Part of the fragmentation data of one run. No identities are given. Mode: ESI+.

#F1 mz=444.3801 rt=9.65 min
325.4025: 8.35; 341.0965: 12.63; 342.2972: 63.11; 383.9657: 10.37; 385.3181: 11.81; 386.1709: 7.14; 403.4204: 8.05; 409.3182: 12.78; 426.3219: 43.24; 427.2918: 100.00

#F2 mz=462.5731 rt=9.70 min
143.1064: 40.58; 145.0820: 100.00; 146.0586: 3.92; 444.7680: 23.80

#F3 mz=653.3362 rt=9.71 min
181.0266: 22.49; 267.1515: 3.16; 329.0981: 3.66; 369.1837: 100.00; 409.0644: 3.78; 447.1711: 30.96; 541.1592: 13.81; 597.2198: 23.74; 621.3125: 6.73

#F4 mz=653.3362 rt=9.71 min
369.1905: 100.00; 447.2027: 28.42; 597.2906: 38.77

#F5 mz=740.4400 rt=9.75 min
133.0848: 3.15; 184.0738: 24.78; 309.2799: 6.40; 369.1835: 100.00; 447.1706: 27.64; 495.4344: 3.55; 621.3102: 5.70; 653.3309: 5.50

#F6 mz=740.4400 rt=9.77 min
369.1757: 11.03; 652.7559: 13.87; 653.4091: 100.00; 723.6543: 3.22

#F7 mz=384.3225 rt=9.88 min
104.0590: 14.47; 128.0343: 8.94; 146.0703: 100.00; 256.2648: 4.40

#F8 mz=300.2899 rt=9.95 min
72.0834: 35.27; 255.2363: 100.00

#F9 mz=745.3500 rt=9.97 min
184.0530: 7.47; 560.3929: 3.57; 683.2961: 4.15; 685.4931: 11.42; 687.3101: 100.00; 710.5132: 3.01; 713.5991: 3.95; 726.4915: 7.85; 727.5635: 84.57; 728.5983: 38.70

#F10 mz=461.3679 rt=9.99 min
162.1110: 19.29; 163.1172: 64.31; 164.1011: 4.25; 191.1123: 7.81; 204.0996: 5.66; 205.1057: 100.00; 206.1118: 96.00; 223.1387: 60.60; 400.3413: 5.44; 401.3477: 19.70

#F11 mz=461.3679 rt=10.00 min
205.1690: 20.74; 206.1303: 17.19; 222.2086: 6.08; 223.1880: 100.00; 400.3532: 7.16; 401.3699: 17.92; 428.4128: 25.49; 429.3749: 69.09; 442.3907: 10.45; 443.3895: 17.04

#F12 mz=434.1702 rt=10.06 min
237.0796: 26.25; 385.0904: 100.00; 416.9860: 40.97

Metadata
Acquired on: LTQ Velos ETD
Preparation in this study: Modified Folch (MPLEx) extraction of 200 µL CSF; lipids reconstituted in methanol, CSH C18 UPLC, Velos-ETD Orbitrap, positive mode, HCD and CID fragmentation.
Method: lipidomics LC-MS/MS positive mode
Run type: pooled QC
Project: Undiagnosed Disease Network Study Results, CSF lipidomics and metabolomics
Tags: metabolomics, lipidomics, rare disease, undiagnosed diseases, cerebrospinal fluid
